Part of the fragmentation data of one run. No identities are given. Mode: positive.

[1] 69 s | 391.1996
strong (>30%): 230.1213 307.1498 355.1759
medium (5-30%): 116.0427 164.0850 212.1095 216.1059 231.1264 242.0852 309.1705

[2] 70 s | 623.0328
strong (>30%): 540.0041 623.0311
medium (5-30%): 331.9453 393.9625 413.9708 415.9671 455.9827 475.9898 477.9844 558.0144

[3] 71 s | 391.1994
strong (>30%): 230.1221 307.1496 355.1762
medium (5-30%): 116.0428 164.0847 212.1095 216.1067 231.1239 309.1697 373.1884

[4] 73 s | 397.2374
strong (>30%): 95.0297 294.1683 297.1667 353.2446
medium (5-30%): 279.1567 295.1734 307.1382 338.2304 354.2458 356.2424

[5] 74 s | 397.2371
strong (>30%): 95.0305 294.1685 297.1678 353.2446
medium (5-30%): 96.0347 113.0431 279.1570 295.1707 354.2475 356.2439

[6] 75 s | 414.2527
strong (>30%): 95.0300 279.1563 311.1841 370.2610
medium (5-30%): 113.0421 237.1433 280.1611 312.1884 338.2317 371.2649

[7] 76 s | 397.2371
strong (>30%): 95.0308 294.1687 297.1677 353.2441
medium (5-30%): 113.0430 279.1551 295.1721 307.1404 354.2496 356.2431

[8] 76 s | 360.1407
strong (>30%): 84.9966 96.9983 109.0003 127.0127 145.0246
medium (5-30%): 86.0654 140.0458 163.0375 186.0699 358.1903

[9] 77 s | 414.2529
strong (>30%): 95.0300 279.1562 311.1846
medium (5-30%): 116.0424 237.1432 280.1595 293.1732 312.1873 338.2331 370.2615

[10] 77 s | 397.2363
strong (>30%): 95.0301 294.1682 297.1680 353.2449
medium (5-30%): 113.0430 182.0971 279.1559 295.1721 310.1664 356.2444

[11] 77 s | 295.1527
strong (>30%): 136.0411
medium (5-30%): 86.0651 91.0233 110.0423 116.0410 119.0217 120.0523 129.0746 165.0321 295.1502

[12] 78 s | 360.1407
strong (>30%): 84.9973 86.0648 96.9984 109.0000 127.0129 145.0249 163.0372
medium (5-30%): 110.0423 129.0746 174.0679

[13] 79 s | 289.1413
strong (>30%): 160.0523 184.0550 186.0708 216.1202
medium (5-30%): 172.0525 173.0605 185.0585 212.0861 229.0561 272.1127

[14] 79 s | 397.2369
strong (>30%): 95.0306 294.1689 297.1676 353.2455
medium (5-30%): 113.0420 182.0975 279.1576 295.1707 354.2477 356.2449

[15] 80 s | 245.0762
strong (>30%): 199.0672
medium (5-30%): 84.9969 171.0694 200.0705 245.0757
weak (<5%): 131.0241 134.0343 158.0373 159.0441 162.0320

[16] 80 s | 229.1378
strong (>30%): 72.0471 86.0650 116.0427 156.0576 183.0350 201.0471 211.0682
medium (5-30%): 70.0319 184.0534 185.0504

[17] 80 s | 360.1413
strong (>30%): 84.9968 86.0648 96.9985 127.0120 145.0253 163.0364
medium (5-30%): 72.0478 108.9992 140.0439 271.0912

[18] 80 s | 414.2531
strong (>30%): 279.1565 311.1847
medium (5-30%): 95.0297 113.0424 237.1416 280.1582 312.1865 338.2343 370.2617 371.2612

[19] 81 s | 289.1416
strong (>30%): 160.0526 172.0539 184.0551 186.0703 216.1195
medium (5-30%): 146.0349 173.0607 174.0690 185.0597 212.0872

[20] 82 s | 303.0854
strong (>30%): 239.0649 303.0846
medium (5-30%): 162.0325 197.0512 204.0469 211.0681 240.0678 257.0766 267.0615 285.0732

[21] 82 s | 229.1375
strong (>30%): 70.0308 86.0652 116.0426 156.0572 183.0349 201.0462
medium (5-30%): 72.0468 155.0419 184.0502 211.0684

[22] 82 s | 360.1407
strong (>30%): 84.9963 108.9988 127.0124 145.0245 163.0371
medium (5-30%): 86.0648 96.9993 110.0425 146.0316 199.0684

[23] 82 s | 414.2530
strong (>30%): 95.0304 279.1577 311.1851 370.2624
medium (5-30%): 201.1033 237.1457 280.1598 312.1888 338.2341 371.2656

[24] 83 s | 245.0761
strong (>30%): 199.0673
medium (5-30%): 84.9967 171.0698 200.0708 245.0756
weak (<5%): 131.0227 158.0371 160.0527 162.0326 184.0444

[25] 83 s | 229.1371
strong (>30%): 116.0431 156.0575 183.0342 201.0469
medium (5-30%): 70.0312 86.0658 155.0433 184.0382 202.0492 211.0674

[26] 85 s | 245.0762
strong (>30%): 199.0670
medium (5-30%): 84.9969 171.0702 200.0704 245.0756
weak (<5%): 131.0228 158.0369 160.0526 162.0323 204.0457

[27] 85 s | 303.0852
strong (>30%): 239.0649 303.0851
medium (5-30%): 162.0327 197.0516 211.0686 240.0685 257.0767 267.0622 285.0727
weak (<5%): 204.0460

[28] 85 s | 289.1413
strong (>30%): 160.0525 172.0537 184.0550 186.0708
medium (5-30%): 146.0361 173.0618 185.0599 212.0890 216.1198 272.1159

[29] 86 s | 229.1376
strong (>30%): 116.0428 156.0573 183.0345 201.0467 211.0679
medium (5-30%): 70.0311 86.0652 155.0377 156.0217 202.0502

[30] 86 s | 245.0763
strong (>30%): 199.0672
medium (5-30%): 84.9968 171.0697 200.0707 245.0760
weak (<5%): 131.0229 158.0365 160.0528 162.0326 184.0448

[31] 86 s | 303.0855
strong (>30%): 239.0653 303.0849
medium (5-30%): 162.0328 197.0516 211.0686 240.0677 257.0772 267.0616 285.0735
weak (<5%): 198.0560

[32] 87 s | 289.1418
strong (>30%): 160.0529 184.0549 186.0711 216.1202
medium (5-30%): 146.0365 172.0537 173.0606 174.0687 185.0605 212.0886

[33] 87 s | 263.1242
strong (>30%): 120.0537 159.0447 174.0699
medium (5-30%): 70.0318 146.0352 146.0739 160.0538 175.0720 176.0504 184.0534

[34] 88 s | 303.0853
strong (>30%): 239.0650
medium (5-30%): 162.0320 197.0515 211.0680 240.0686 257.0771 267.0616 285.0731 303.0847
weak (<5%): 198.0562

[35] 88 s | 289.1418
strong (>30%): 160.0532 172.0546 184.0548 186.0706 216.1200
medium (5-30%): 146.0351 173.0627 174.0690 185.0607 212.0876

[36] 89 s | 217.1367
strong (>30%): 84.0126 91.0226 144.0565 157.0528 170.0385 200.1076
medium (5-30%): 130.0249 160.0516 199.1047 215.1003

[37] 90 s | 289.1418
strong (>30%): 160.0530 184.0553 186.0706
medium (5-30%): 146.0357 172.0537 173.0628 174.0694 185.0607 216.1208 229.0559

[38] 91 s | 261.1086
strong (>30%): 174.0696
medium (5-30%): 120.0540 146.0348 159.0450 160.0508 175.0736 176.0493 184.0553 198.0611 213.0836

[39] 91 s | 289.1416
strong (>30%): 160.0527 172.0538 184.0552 186.0712 216.1206
medium (5-30%): 146.0360 173.0615 185.0604 212.0887 229.0561

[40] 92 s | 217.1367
strong (>30%): 144.0561 157.0531
medium (5-30%): 84.0122 91.0233 115.0266 160.0542 170.0379 171.0699 200.1079 215.0988

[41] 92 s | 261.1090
strong (>30%): 159.0436 174.0696
medium (5-30%): 120.0533 146.0360 160.0514 175.0731 176.0481 184.0555 198.0580 213.0841

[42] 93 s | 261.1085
strong (>30%): 174.0695
medium (5-30%): 120.0541 146.0342 159.0443 160.0509 175.0723 176.0490 184.0541 198.0586 213.0838

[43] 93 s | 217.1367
strong (>30%): 144.0560 157.0528
medium (5-30%): 84.0121 130.0269 160.0536 170.0391 188.0494 199.0670 200.1060 215.1010

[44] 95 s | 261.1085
strong (>30%): 159.0451 174.0696
medium (5-30%): 120.0538 146.0362 160.0512 175.0726 176.0513 184.0548 198.0583 213.0832

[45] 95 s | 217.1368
strong (>30%): 144.0566 157.0533
medium (5-30%): 84.0129 103.0258 130.0359 158.0579 170.0402 199.0692 200.1091 215.0997

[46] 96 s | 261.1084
strong (>30%): 159.0446 174.0698
medium (5-30%): 120.0545 146.0351 160.0509 175.0717 176.0487 184.0546 198.0602 213.0840

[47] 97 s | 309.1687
strong (>30%): 222.1316 265.1768
medium (5-30%): 84.0496 94.0355 129.0747 202.0675 204.1196 247.1646 248.1501 266.1768

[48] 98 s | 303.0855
strong (>30%): 239.0650
medium (5-30%): 162.0321 197.0516 211.0683 240.0680 257.0771 267.0618 285.0734 303.0850
weak (<5%): 198.0566

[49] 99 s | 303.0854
strong (>30%): 239.0652 303.0851
medium (5-30%): 162.0321 197.0517 211.0685 240.0681 257.0771 267.0620 285.0733
weak (<5%): 204.0465

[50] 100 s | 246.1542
strong (>30%): 84.9968 199.0672
medium (5-30%): 158.0370 171.0693 200.0711
weak (<5%): 144.0771 159.0370 174.0708 187.0761 198.0558

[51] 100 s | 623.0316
strong (>30%): 540.0039 623.0320
medium (5-30%): 331.9444 393.9641 413.9714 415.9662 455.9827 475.9893 477.9846 558.0155

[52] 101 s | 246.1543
strong (>30%): 84.9967 199.0671
medium (5-30%): 144.0773 159.0331 171.0684 174.0708 187.0287 187.0750 200.0702 246.1531

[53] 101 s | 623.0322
strong (>30%): 540.0038 623.0312
medium (5-30%): 331.9440 393.9624 413.9687 415.9644 455.9814 475.9907 477.9849 558.0151

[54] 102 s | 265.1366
strong (>30%): 120.0536
medium (5-30%): 70.0320 72.0466 103.0246 105.0400 121.0544 129.0387 132.0553 208.0928 248.1123

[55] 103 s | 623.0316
strong (>30%): 477.9846 540.0038 623.0318
medium (5-30%): 331.9432 393.9629 413.9716 455.9806 475.9902 541.0068 558.0153

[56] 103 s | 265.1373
strong (>30%): 120.0538
medium (5-30%): 91.0220 95.0575 103.0255 105.0412 121.0555 129.0404 132.0560 208.0928 248.1109

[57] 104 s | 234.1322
strong (>30%): 133.0621 234.1318
medium (5-30%): 132.0541
weak (<5%): 95.0536 123.0587 134.0691 140.0835 146.0731 158.0931 216.1205

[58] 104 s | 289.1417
strong (>30%): 160.0527 184.0545 216.1206
medium (5-30%): 146.0356 172.0538 173.0605 185.0598 212.0877 229.0561 230.0625

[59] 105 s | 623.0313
strong (>30%): 477.9847 540.0037 623.0323
medium (5-30%): 393.9641 413.9698 415.9645 455.9821 475.9881 541.0030 558.0141

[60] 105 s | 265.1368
strong (>30%): 120.0534
medium (5-30%): 84.9962 103.0264 105.0404 129.0411 130.0389 132.0538 208.0935 248.1119
weak (<5%): 70.0302

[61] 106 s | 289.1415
strong (>30%): 160.0525 184.0550 216.1196
medium (5-30%): 146.0360 172.0539 173.0610 185.0616 212.0884 229.0562 230.0626

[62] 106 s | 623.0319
strong (>30%): 540.0034 623.0309
medium (5-30%): 331.9434 393.9630 413.9699 455.9801 475.9899 477.9851 541.0081 558.0143

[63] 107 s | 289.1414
strong (>30%): 160.0528 184.0551 216.1203
medium (5-30%): 146.0350 172.0537 173.0612 185.0597 212.0890 229.0564 230.0636

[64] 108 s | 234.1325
strong (>30%): 234.1321
medium (5-30%): 132.0543 133.0627
weak (<5%): 100.0459 134.0682 140.0808 146.0717 147.0782 154.0975 172.1114

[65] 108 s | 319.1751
strong (>30%): 166.1006 184.1126 186.1284 210.1300 228.1408 257.1354
medium (5-30%): 121.0727 162.0319 225.0851 253.0806

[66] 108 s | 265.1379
strong (>30%): 120.0532
medium (5-30%): 91.0236 103.0252 119.0581 121.0586 129.0403 130.0378 132.0555 222.0848 248.1111

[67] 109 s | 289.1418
strong (>30%): 160.0530 184.0550 216.1198
medium (5-30%): 146.0356 172.0539 173.0612 185.0597 212.0886 229.0563 230.0636

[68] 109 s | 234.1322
strong (>30%): 234.1321
medium (5-30%): 132.0548 133.0626
weak (<5%): 118.0369 134.0688 140.0817 146.0356 146.0723 147.0778 160.0526

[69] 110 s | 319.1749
strong (>30%): 166.1008 184.1123 186.1279 228.1435
medium (5-30%): 140.0823 162.0320 172.1109 210.1301 227.0635 257.1349

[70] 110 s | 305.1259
strong (>30%): 197.0517 211.0697 231.1677 239.0662 259.2009 303.0847 305.1236
medium (5-30%): 146.0361 188.0495 288.1494

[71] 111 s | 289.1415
strong (>30%): 160.0526 184.0551 216.1204
medium (5-30%): 146.0361 172.0536 173.0615 185.0597 212.0886 229.0559 230.0641

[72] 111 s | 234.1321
strong (>30%): 234.1321
medium (5-30%): 132.0548 133.0626
weak (<5%): 123.0624 134.0686 137.0822 146.0720 147.0795 174.1079 216.1200

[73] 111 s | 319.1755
strong (>30%): 166.1004 184.1125 186.1275
medium (5-30%): 123.0536 140.0810 162.0330 210.1312 228.1406 253.0807 257.1369

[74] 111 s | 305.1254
strong (>30%): 188.0501 197.0513 231.1698 239.0646 259.2025 285.0735 288.1455 305.1261
medium (5-30%): 146.0356 211.0668

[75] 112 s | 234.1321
strong (>30%): 234.1321
medium (5-30%): 132.0548 133.0633 134.0673
weak (<5%): 118.0376 146.0721 147.0787 174.1103 188.0139 216.1208

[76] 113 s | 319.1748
strong (>30%): 166.1000 184.1130 186.1282 210.1302 228.1406
medium (5-30%): 84.0485 162.0313 225.0852 257.1348 317.1028

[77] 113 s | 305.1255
strong (>30%): 188.0507 231.1697 239.0652 259.2029 305.1241
medium (5-30%): 146.0349 257.0772 260.2053 288.1483 303.0851

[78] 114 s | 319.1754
strong (>30%): 162.0325 166.1004 184.1126 186.1278 228.1413 257.1325
medium (5-30%): 84.0497 168.1160 210.1275 253.0816

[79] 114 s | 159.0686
strong (>30%): 91.0233 118.0379 159.0690
medium (5-30%): 117.0290 119.0432
weak (<5%): 90.0171 92.0278 104.0222 143.0468 144.0562

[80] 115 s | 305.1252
strong (>30%): 188.0502 239.0641 305.1223
medium (5-30%): 176.0484 197.0488 211.0702 257.0781 259.2031 288.1464 303.0869

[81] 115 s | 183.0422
strong (>30%): 100.0463 156.0481 157.0528 167.0387
medium (5-30%): 70.0305 91.0224 95.0306 119.0214 128.9153 136.0485

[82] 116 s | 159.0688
strong (>30%): 91.0232 118.0382 159.0682
medium (5-30%): 92.0270 103.0267 117.0305 119.0416 130.0386
weak (<5%): 115.0257 132.0589

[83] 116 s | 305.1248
strong (>30%): 146.0350 188.0508 239.0650 305.1238
medium (5-30%): 148.0139 189.0529 197.0527 211.0714 257.0741 288.1447

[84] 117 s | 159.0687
strong (>30%): 91.0237 117.0307 118.0377 159.0681
medium (5-30%): 119.0401 130.0385
weak (<5%): 65.0053 105.0142 132.0545 144.0528

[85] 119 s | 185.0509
strong (>30%): 157.0527 185.0504
medium (5-30%): 118.0371 156.0456 158.0554 167.0385
weak (<5%): 100.0470 103.0252 131.0236 155.0371

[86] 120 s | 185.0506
strong (>30%): 157.0530 185.0506
medium (5-30%): 100.0453 131.0243 156.0448 167.0387
weak (<5%): 103.0255 130.0390 158.0380 158.0547

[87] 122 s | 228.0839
strong (>30%): 156.0575 228.0846
medium (5-30%): 155.0465 157.0593 182.0755 183.0350 201.0463 226.1059
weak (<5%): 154.0412 184.0397

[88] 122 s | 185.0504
strong (>30%): 157.0525 185.0502
medium (5-30%): 131.0243 156.0446 158.0559 167.0365
weak (<5%): 91.0231 100.0462 118.0367 130.0398

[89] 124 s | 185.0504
strong (>30%): 157.0528 185.0502
medium (5-30%): 131.0217 156.0449 158.0557 167.0379
weak (<5%): 103.0255 118.0367 130.0399 155.0364

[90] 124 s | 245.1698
strong (>30%): 84.9969 86.0645 197.0512 215.0630
medium (5-30%): 120.0539 159.0455 170.0378 171.0343 174.0697 199.0664

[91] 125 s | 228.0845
strong (>30%): 156.0580 228.0847
medium (5-30%): 156.0202 157.0609 167.0456 182.0747 183.0351 183.0819 201.0455 226.1032

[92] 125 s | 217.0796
strong (>30%): 157.0527
medium (5-30%): 103.0247 158.0550 171.0699 197.0522 199.0669
weak (<5%): 118.0371 170.0380 215.0997 217.0787

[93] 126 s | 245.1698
strong (>30%): 84.9977 86.0659 170.0388 174.0695 197.0515 199.0678 215.0630
medium (5-30%): 159.0459 171.0375 198.0579

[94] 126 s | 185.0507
strong (>30%): 157.0529 185.0500
medium (5-30%): 91.0223 103.0242 118.0380 130.0410 131.0245 156.0456
weak (<5%): 144.0383 158.0568

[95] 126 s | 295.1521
strong (>30%): 136.0503
medium (5-30%): 91.0235 119.0221 120.0525 137.0526 160.0540 162.0193 184.0562 231.0941 295.1535

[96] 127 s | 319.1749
strong (>30%): 166.0997 184.1119 186.1277
medium (5-30%): 95.0556 162.0331 172.1107 210.1294 228.1410 253.0833 257.1326

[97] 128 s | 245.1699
strong (>30%): 86.0649 197.0512 215.0637
medium (5-30%): 84.9970 170.0395 171.0359 174.0696 198.0543 199.0654 216.0698

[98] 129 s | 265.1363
strong (>30%): 120.0538
medium (5-30%): 70.0309 72.0468 103.0257 116.0427 132.0553 201.1079 208.0934 219.1212 248.1104

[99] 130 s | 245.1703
strong (>30%): 197.0513 215.0631
medium (5-30%): 86.0645 159.0453 170.0382 171.0343 174.0693 198.0543 199.0655 216.0654

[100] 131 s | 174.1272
strong (>30%): 130.0392 156.1140
medium (5-30%): 79.0215 91.0232 93.0392 95.0533 146.0350 159.0466 160.0889 161.0979

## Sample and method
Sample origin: Asterophora lycoperdoides
MS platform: impact HD
Sample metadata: extract: methanol; material: mushroom fruiting body tissue; setting: wild collected, mushroom festival, rural
Study: Mount Pisgah Mushrooms 2019 Samples
